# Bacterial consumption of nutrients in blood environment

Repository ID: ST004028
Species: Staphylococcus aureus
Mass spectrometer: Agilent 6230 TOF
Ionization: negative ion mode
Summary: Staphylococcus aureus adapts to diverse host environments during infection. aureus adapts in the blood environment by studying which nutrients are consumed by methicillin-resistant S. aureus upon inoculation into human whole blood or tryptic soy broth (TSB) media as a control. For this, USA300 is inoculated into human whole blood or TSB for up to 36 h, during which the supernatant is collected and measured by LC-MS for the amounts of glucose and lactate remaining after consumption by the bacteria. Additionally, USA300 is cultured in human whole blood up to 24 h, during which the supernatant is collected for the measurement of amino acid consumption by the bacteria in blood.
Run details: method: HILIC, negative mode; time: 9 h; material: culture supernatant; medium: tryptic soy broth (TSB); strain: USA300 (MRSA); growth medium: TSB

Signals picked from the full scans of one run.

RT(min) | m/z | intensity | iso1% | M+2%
2.05 | 466.063 | 1.2e4 | - | -
2.05 | 725.241 | 9.7e3 | 43 | -
2.05 | 454.135 | 7.3e3 | - | -
2.07 | 469.099 | 1.1e4 | - | -
2.07 | 1183.003 | 7.1e3 | - | -
2.07 | 748.916 | 5.9e3 | - | -
2.10 | 530.979 | 2.1e4 | - | -
2.10 | 582.183 | 1.9e4 | - | -
2.10 | 606.974 | 8.8e3 | - | -
2.10 | 726.933 | 7.2e3 | - | -
2.10 | 325.008 | 6.4e3 | - | -
2.12 | 628.956 | 4.1e4 | 11 | 7
2.12 | 453.137 | 3.0e4 | - | -
2.12 | 250.971 | 1.4e4 | - | -
2.12 | 846.894 | 8.0e3 | - | -
2.12 | 152.995 | 7.2e3 | - | -
2.13 | 442.086 | 3.2e4 | 19 | -
2.15 | 571.129 | 1.2e4 | 27 | -
2.15 | 566.220 | 1.1e4 | - | -
2.17 | 537.195 | 5.4e3 | - | -
2.18 | 612.800 | 1.0e4 | - | -
2.20 | 632.790 | 8.5e3 | - | -
2.22 | 608.835 | 2.9e4 | - | -
2.22 | 586.853 | 2.3e4 | - | -
2.22 | 483.147 | 1.4e4 | 24 | -
2.22 | 648.060 | 1.1e4 | - | -
2.22 | 611.799 | 7.8e3 | - | -
2.22 | 783.066 | 6.3e3 | - | -
2.22 | 583.185 | 5.8e3 | - | -
2.22 | 865.997 | 5.6e3 | - | -
2.22 | 490.881 | 5.3e3 | - | -
2.23 | 550.083 | 4.5e4 | - | -
2.23 | 467.153 | 2.9e4 | - | -
2.23 | 565.131 | 1.7e4 | 25 | -
2.23 | 670.041 | 1.4e4 | - | -
2.23 | 354.124 | 7.6e3 | - | -
2.25 | 392.903 | 2.8e4 | - | -
2.25 | 768.019 | 2.2e4 | - | -
2.25 | 513.158 | 1.8e4 | 25 | -
2.25 | 887.978 | 6.2e3 | - | -
2.25 | 1021.622 | 5.8e3 | - | -
2.27 | 908.149 | 2.9e4 | 30 | 17
2.27 | 421.005 | 2.2e4 | 15 | -
2.27 | 1006.126 | 1.5e4 | 32 | -
2.27 | 788.191 | 1.4e4 | 32 | -
2.27 | 1126.083 | 9.8e3 | 33 | -
2.27 | 985.956 | 6.2e3 | - | -
2.28 | 810.172 | 1.8e4 | 34 | -
2.28 | 468.156 | 7.3e3 | - | -
2.28 | 1028.104 | 6.3e3 | - | -
2.30 | 496.073 | 1.1e4 | - | -
2.30 | 496.862 | 6.4e3 | - | -
2.32 | 621.156 | 3.3e4 | 30 | -
2.32 | 195.950 | 1.8e4 | - | -
2.32 | 839.092 | 9.7e3 | - | -
2.32 | 391.904 | 8.3e3 | - | -
2.32 | 596.192 | 5.7e3 | 43 | -
2.33 | 398.095 | 9.7e3 | - | -
2.33 | 289.674 | 7.1e3 | - | -
2.35 | 624.192 | 1.5e4 | 36 | -
2.35 | 514.828 | 1.2e4 | - | -
2.35 | 741.117 | 8.8e3 | 33 | -
2.37 | 809.081 | 4.7e4 | 23 | 8
2.37 | 523.180 | 2.6e4 | 48 | -
2.37 | 711.105 | 2.4e4 | 25 | -
2.37 | 907.058 | 1.7e4 | - | -
2.37 | 1027.016 | 1.3e4 | - | -
2.37 | 608.194 | 1.3e4 | 31 | -
2.37 | 689.126 | 1.2e4 | - | -
2.37 | 929.040 | 9.9e3 | - | -
2.37 | 1124.995 | 8.8e3 | - | -
2.37 | 395.189 | 8.6e3 | 27 | -
2.37 | 439.123 | 8.5e3 | - | -
2.37 | 537.098 | 8.4e3 | - | -
2.37 | 851.211 | 6.4e3 | 33 | -
2.38 | 1015.378 | 8.4e3 | - | -
2.40 | 1069.146 | 6.4e3 | - | -
2.42 | 1135.338 | 1.6e4 | 48 | 21
2.42 | 482.057 | 1.5e4 | - | -
2.42 | 733.147 | 1.5e4 | 33 | -
2.42 | 308.939 | 6.0e3 | - | -
2.43 | 635.171 | 1.2e4 | 39 | -
2.43 | 62.964 | 8.9e3 | - | -
2.45 | 819.424 | 4.5e4 | 49 | 16
2.45 | 384.080 | 1.8e4 | - | -
2.45 | 1037.367 | 9.0e3 | 48 | 27
2.47 | 971.169 | 1.9e4 | 37 | 16
2.47 | 826.771 | 1.8e4 | - | -
2.47 | 873.192 | 1.8e4 | 37 | -
2.47 | 583.198 | 1.4e4 | - | -
2.47 | 867.195 | 1.1e4 | - | -
2.47 | 318.887 | 7.3e3 | - | -
2.47 | 651.096 | 7.2e3 | - | -
2.47 | 766.791 | 5.8e3 | - | -
2.48 | 649.259 | 3.7e4 | 34 | 9
2.48 | 747.236 | 2.6e4 | 35 | 12
2.48 | 98.973 | 1.3e4 | - | -
2.48 | 551.117 | 1.3e4 | - | -
2.48 | 543.135 | 8.9e3 | - | -
2.50 | 510.160 | 1.8e4 | - | -
2.50 | 655.242 | 1.5e4 | 37 | -
2.50 | 717.804 | 1.1e4 | - | -
2.50 | 965.172 | 1.1e4 | 39 | -
2.50 | 432.855 | 9.7e3 | - | -
2.50 | 1091.125 | 7.6e3 | - | -
2.50 | 672.177 | 5.9e3 | - | -
2.50 | 730.786 | 5.8e3 | - | -
2.50 | 499.113 | 5.7e3 | - | -
2.52 | 1017.971 | 3.3e4 | - | -
2.52 | 453.137 | 1.9e4 | 21 | -
2.52 | 668.815 | 1.7e4 | - | -
2.52 | 352.889 | 1.6e4 | - | -
2.52 | 652.221 | 1.0e4 | 50 | -
2.52 | 468.043 | 7.3e3 | - | -
2.52 | 551.282 | 6.0e3 | - | -
2.55 | 414.091 | 3.1e4 | - | -
2.55 | 1115.948 | 2.3e4 | 24 | -
2.55 | 512.070 | 1.2e4 | - | -
2.55 | 777.783 | 9.4e3 | - | -
2.55 | 235.947 | 6.5e3 | - | -
2.55 | 584.193 | 5.5e3 | - | -
2.57 | 335.960 | 3.6e4 | 12 | 13
2.57 | 655.966 | 1.8e4 | 19 | -
2.57 | 469.100 | 1.7e4 | - | -
2.57 | 334.880 | 1.7e4 | - | -
2.57 | 226.862 | 1.4e4 | - | -
2.57 | 619.826 | 1.2e4 | - | -
2.57 | 946.729 | 8.6e3 | - | -
2.57 | 873.903 | 8.6e3 | - | -
2.57 | 1018.975 | 7.8e3 | - | -
2.58 | 314.904 | 4.5e4 | - | -
2.58 | 848.752 | 1.7e4 | - | -
2.58 | 679.805 | 1.1e4 | - | -
2.58 | 775.925 | 7.3e3 | - | -
2.58 | 1071.418 | 5.8e3 | - | -
2.58 | 204.971 | 5.5e3 | - | -
2.60 | 159.964 | 3.4e4 | - | -
2.60 | 536.009 | 1.9e4 | - | -
2.60 | 557.990 | 1.3e4 | - | -
2.60 | 294.870 | 1.3e4 | - | -
2.60 | 788.773 | 6.3e3 | - | -
2.60 | 1037.992 | 5.5e3 | - | -
2.62 | 409.144 | 3.6e4 | 22 | -
2.62 | 364.943 | 3.2e4 | - | -
2.62 | 638.207 | 3.0e4 | 36 | 13
2.62 | 750.775 | 2.2e4 | - | -
2.62 | 1158.987 | 2.0e4 | 34 | 20
2.62 | 395.127 | 1.7e4 | - | -
2.62 | 254.911 | 1.6e4 | - | -
2.62 | 272.923 | 1.1e4 | - | -
2.62 | 701.048 | 1.1e4 | - | -
2.62 | 370.064 | 1.0e4 | - | -
2.62 | 553.118 | 9.0e3 | - | -
2.62 | 415.093 | 7.4e3 | - | -
2.62 | 372.080 | 6.9e3 | - | -
2.62 | 429.034 | 5.6e3 | - | -
2.63 | 423.160 | 3.8e4 | - | -
2.63 | 437.175 | 1.9e4 | - | -
2.65 | 532.840 | 4.2e4 | - | -
2.65 | 1056.965 | 3.1e4 | - | -
2.65 | 266.967 | 3.1e4 | - | -
2.65 | 268.988 | 1.7e4 | - | -
2.65 | 242.076 | 1.6e4 | - | -
2.65 | 581.092 | 1.0e4 | - | -
2.65 | 540.170 | 7.7e3 | - | -
2.65 | 985.898 | 6.5e3 | - | -
2.65 | 540.223 | 6.4e3 | - | -
2.67 | 685.243 | 3.1e4 | 33 | 11
2.67 | 587.253 | 2.2e4 | - | -
2.67 | 887.918 | 1.5e4 | - | -
2.67 | 424.154 | 1.0e4 | - | -
2.67 | 291.046 | 1.0e4 | - | -
2.67 | 365.047 | 9.4e3 | - | -
2.67 | 326.990 | 8.3e3 | - | -
2.67 | 564.207 | 7.3e3 | - | -
2.67 | 184.985 | 6.6e3 | - | -
2.67 | 588.264 | 6.3e3 | - | -
2.67 | 178.883 | 5.6e3 | - | -
2.67 | 222.969 | 5.5e3 | - | -
2.68 | 229.046 | 4.4e4 | 10 | 34
2.68 | 550.024 | 2.3e4 | - | -
2.68 | 553.126 | 9.4e3 | - | -
2.68 | 301.058 | 9.0e3 | - | -
2.68 | 498.055 | 8.4e3 | - | -
2.68 | 171.009 | 8.3e3 | - | -
2.68 | 478.064 | 7.1e3 | - | -
2.68 | 174.947 | 6.3e3 | - | -
2.68 | 263.016 | 5.3e3 | - | -
2.68 | 437.054 | 5.2e3 | - | -
2.70 | 114.933 | 2.6e4 | - | -
2.70 | 277.033 | 1.8e4 | - | -
2.70 | 568.200 | 1.5e4 | - | -
2.70 | 168.986 | 1.5e4 | - | -
2.70 | 197.894 | 1.4e4 | - | -
2.70 | 239.074 | 1.2e4 | - | -
2.70 | 1007.878 | 8.7e3 | - | -
2.70 | 516.227 | 7.5e3 | - | -
2.70 | 435.032 | 6.7e3 | - | -
2.72 | 669.982 | 4.8e4 | 16 | 7
2.72 | 572.005 | 4.7e4 | 17 | -
2.72 | 115.920 | 4.3e4 | - | -
2.72 | 146.922 | 2.1e4 | - | -
2.72 | 789.941 | 2.0e4 | 18 | -
2.72 | 166.969 | 2.0e4 | - | -
2.72 | 612.158 | 1.7e4 | 29 | -
2.72 | 130.928 | 1.1e4 | - | -
2.72 | 380.085 | 1.1e4 | - | -
2.72 | 388.066 | 1.1e4 | - | -
2.72 | 337.053 | 9.7e3 | - | -
2.72 | 278.046 | 9.3e3 | - | -
2.72 | 941.314 | 7.9e3 | - | -
2.72 | 240.993 | 7.4e3 | - | -
2.72 | 603.075 | 6.7e3 | - | -
2.72 | 192.958 | 6.5e3 | - | -
2.72 | 665.164 | 6.0e3 | - | -
2.72 | 198.895 | 6.0e3 | - | -
2.72 | 558.148 | 5.3e3 | - | -
2.73 | 142.928 | 2.7e4 | - | -
2.73 | 124.998 | 1.5e4 | - | -
2.73 | 311.164 | 1.0e4 | - | -
2.73 | 1057.964 | 9.8e3 | - | -
2.73 | 138.860 | 8.3e3 | - | -
2.73 | 499.133 | 6.7e3 | - | -
2.73 | 529.128 | 6.3e3 | - | -
2.75 | 911.184 | 2.3e4 | 32 | -
2.75 | 1053.873 | 1.5e4 | 22 | -
2.75 | 1057.887 | 1.4e4 | - | -
2.75 | 523.091 | 1.3e4 | - | -
2.75 | 362.026 | 9.5e3 | - | -
2.75 | 524.159 | 8.2e3 | - | -
2.75 | 522.091 | 8.1e3 | - | -
2.75 | 1009.160 | 6.9e3 | - | -
2.77 | 400.075 | 3.9e4 | 21 | -
2.77 | 474.030 | 1.9e4 | 23 | -
2.77 | 231.931 | 1.4e4 | - | -
2.77 | 625.224 | 1.3e4 | - | -
2.77 | 439.082 | 1.0e4 | - | -
2.77 | 1129.121 | 8.6e3 | 48 | -
2.77 | 409.075 | 7.4e3 | - | -
2.77 | 504.054 | 6.4e3 | - | -
2.77 | 275.051 | 6.2e3 | - | -
2.77 | 113.933 | 6.1e3 | - | -
2.78 | 424.113 | 2.0e4 | - | -
2.78 | 234.030 | 2.0e4 | - | -
2.78 | 611.175 | 8.7e3 | - | -
2.78 | 421.110 | 5.8e3 | - | -
2.78 | 791.227 | 5.7e3 | - | -
2.80 | 370.043 | 4.2e4 | - | -
2.80 | 1055.890 | 3.3e4 | - | -
2.80 | 133.923 | 2.2e4 | - | -
2.80 | 813.211 | 2.0e4 | 39 | -
2.80 | 691.964 | 1.6e4 | - | -
2.80 | 1057.900 | 1.4e4 | - | -
2.80 | 495.088 | 1.3e4 | - | -
2.80 | 1031.143 | 1.1e4 | 40 | -
2.80 | 593.988 | 9.2e3 | - | -
2.80 | 909.900 | 8.7e3 | - | -
2.80 | 526.127 | 7.5e3 | - | -
2.80 | 225.054 | 6.4e3 | - | -
2.80 | 486.125 | 6.2e3 | - | -
2.80 | 556.143 | 5.2e3 | - | -
2.82 | 513.195 | 2.0e4 | - | -
2.82 | 426.104 | 1.8e4 | - | -
2.82 | 136.972 | 1.5e4 | - | -
2.82 | 376.054 | 1.2e4 | - | -
2.82 | 582.282 | 1.0e4 | - | -
2.82 | 715.232 | 9.9e3 | 46 | -
2.82 | 514.187 | 9.5e3 | - | -
2.82 | 356.018 | 9.4e3 | - | -
2.82 | 933.167 | 8.3e3 | - | -
2.82 | 496.012 | 7.6e3 | - | -
2.82 | 429.111 | 6.0e3 | - | -
2.83 | 595.272 | 4.7e4 | 38 | 11
2.83 | 395.059 | 2.1e4 | - | -
2.83 | 568.264 | 1.2e4 | - | -
2.83 | 453.996 | 9.6e3 | - | -
2.83 | 181.022 | 7.9e3 | - | -
2.83 | 211.028 | 7.9e3 | - | -
2.83 | 553.133 | 6.8e3 | - | -
2.83 | 373.064 | 6.2e3 | - | -
2.85 | 294.066 | 4.8e4 | - | -
2.85 | 271.990 | 3.0e4 | - | -
2.85 | 137.967 | 2.0e4 | - | -
2.85 | 455.114 | 1.3e4 | - | -
2.85 | 319.088 | 1.3e4 | - | -
2.85 | 362.111 | 9.5e3 | - | -
2.85 | 504.149 | 8.2e3 | - | -
2.85 | 811.924 | 7.7e3 | - | -
2.85 | 326.132 | 7.0e3 | - | -
2.87 | 385.135 | 3.6e4 | 22 | -
2.87 | 406.075 | 3.0e4 | - | -
2.87 | 652.799 | 2.1e4 | - | -
2.87 | 554.822 | 1.8e4 | - | -
2.87 | 485.124 | 1.6e4 | - | -
2.87 | 554.181 | 1.5e4 | - | -
2.87 | 338.075 | 1.4e4 | - | -
2.87 | 426.162 | 1.3e4 | - | -
2.87 | 524.170 | 1.0e4 | - | -
2.87 | 428.117 | 9.7e3 | - | -
2.87 | 173.009 | 8.9e3 | - | -
2.87 | 462.173 | 8.8e3 | - | -
2.87 | 456.137 | 8.0e3 | - | -
2.87 | 314.054 | 7.7e3 | - | -
2.87 | 126.997 | 5.8e3 | - | -
2.87 | 615.971 | 5.8e3 | - | -
2.87 | 617.252 | 5.7e3 | - | -
2.87 | 324.082 | 5.3e3 | - | -
2.88 | 154.965 | 1.2e4 | - | -
2.88 | 371.046 | 9.9e3 | - | -
2.88 | 772.758 | 7.6e3 | - | -
2.88 | 171.064 | 6.1e3 | - | -
2.88 | 442.184 | 5.9e3 | - | -
2.88 | 479.126 | 5.6e3 | - | -
2.88 | 696.244 | 5.2e3 | - | -
2.90 | 216.927 | 2.0e4 | - | -
2.90 | 439.088 | 1.2e4 | 37 | -
2.90 | 674.781 | 1.0e4 | - | -
2.90 | 515.136 | 8.8e3 | - | -
2.90 | 492.183 | 7.3e3 | - | -
2.90 | 496.144 | 7.0e3 | - | -
2.90 | 445.099 | 6.1e3 | - | -
2.90 | 512.116 | 5.9e3 | - | -
2.90 | 214.079 | 5.3e3 | - | -
2.92 | 765.210 | 2.7e4 | 31 | -
2.92 | 434.863 | 2.3e4 | - | -
2.92 | 308.089 | 1.8e4 | - | -
2.92 | 709.243 | 1.6e4 | 41 | -
2.92 | 336.886 | 1.6e4 | - | -
2.92 | 469.101 | 1.5e4 | - | -
2.92 | 885.169 | 1.4e4 | 34 | -
2.92 | 312.060 | 1.4e4 | - | -
2.92 | 248.057 | 1.2e4 | - | -
2.92 | 193.024 | 1.2e4 | - | -
2.92 | 252.906 | 1.1e4 | - | -
2.92 | 395.112 | 1.0e4 | - | -
2.92 | 471.113 | 1.0e4 | - | -
2.92 | 381.116 | 9.7e3 | - | -
2.92 | 1005.127 | 8.3e3 | - | -
2.92 | 669.231 | 7.0e3 | - | -
2.92 | 448.081 | 6.0e3 | - | -
2.92 | 464.166 | 5.4e3 | - | -
2.92 | 696.763 | 5.3e3 | - | -
2.93 | 611.266 | 3.4e4 | 38 | -
2.93 | 246.064 | 3.0e4 | - | -
2.93 | 295.016 | 1.7e4 | - | -
2.93 | 456.845 | 1.3e4 | - | -
2.93 | 423.137 | 1.2e4 | - | -
2.93 | 576.804 | 9.1e3 | - | -
2.93 | 427.096 | 6.9e3 | - | -
2.93 | 232.942 | 6.7e3 | - | -
2.95 | 279.048 | 2.7e4 | - | -
2.95 | 907.150 | 9.4e3 | - | -
2.95 | 644.284 | 8.4e3 | - | -
2.95 | 410.161 | 7.3e3 | - | -
2.97 | 787.193 | 2.0e4 | - | -
2.97 | 295.062 | 1.4e4 | - | -
2.97 | 371.115 | 1.1e4 | - | -
2.97 | 297.079 | 8.1e3 | - | -
2.97 | 353.081 | 6.3e3 | - | -
2.97 | 321.081 | 5.7e3 | - | -
2.97 | 210.035 | 5.3e3 | - | -
2.98 | 983.993 | 1.6e4 | - | -
2.98 | 244.066 | 1.4e4 | - | -
2.98 | 689.216 | 1.3e4 | - | -
2.98 | 496.240 | 9.8e3 | - | -
2.98 | 601.143 | 9.1e3 | - | -
2.98 | 164.011 | 7.5e3 | - | -
2.98 | 627.220 | 6.5e3 | 49 | 68
2.98 | 573.241 | 6.3e3 | - | -
2.98 | 504.152 | 6.2e3 | - | -
2.98 | 356.011 | 6.1e3 | - | -
2.98 | 339.197 | 5.4e3 | - | -
3.00 | 539.993 | 2.1e4 | 20 | -
3.00 | 526.131 | 1.0e4 | 38 | -
3.00 | 809.173 | 8.7e3 | - | -
3.00 | 418.004 | 7.1e3 | - | -
3.00 | 512.233 | 6.5e3 | - | -
3.02 | 298.044 | 2.4e4 | - | -
3.02 | 659.952 | 1.9e4 | 19 | -
3.02 | 580.201 | 1.0e4 | 57 | -
3.02 | 165.022 | 9.9e3 | - | -
3.02 | 200.065 | 9.4e3 | - | -
3.02 | 357.115 | 8.8e3 | - | -
3.02 | 297.071 | 7.5e3 | - | -
3.02 | 914.305 | 6.9e3 | 61 | -
3.02 | 397.090 | 6.6e3 | - | -
3.02 | 788.197 | 6.4e3 | - | -
3.02 | 232.939 | 5.9e3 | - | -
3.03 | 779.912 | 8.8e3 | - | -
3.03 | 269.129 | 5.2e3 | - | -
3.05 | 236.044 | 2.9e4 | - | -
3.05 | 561.975 | 2.2e4 | 21 | -
3.05 | 545.117 | 1.2e4 | - | -
3.05 | 689.088 | 9.1e3 | 48 | -
3.05 | 235.990 | 5.5e3 | - | -
3.07 | 482.223 | 2.9e4 | 33 | -
3.07 | 441.103 | 2.1e4 | - | -
3.07 | 463.999 | 1.8e4 | - | -
3.07 | 583.957 | 1.3e4 | - | -
3.07 | 564.206 | 1.3e4 | - | -
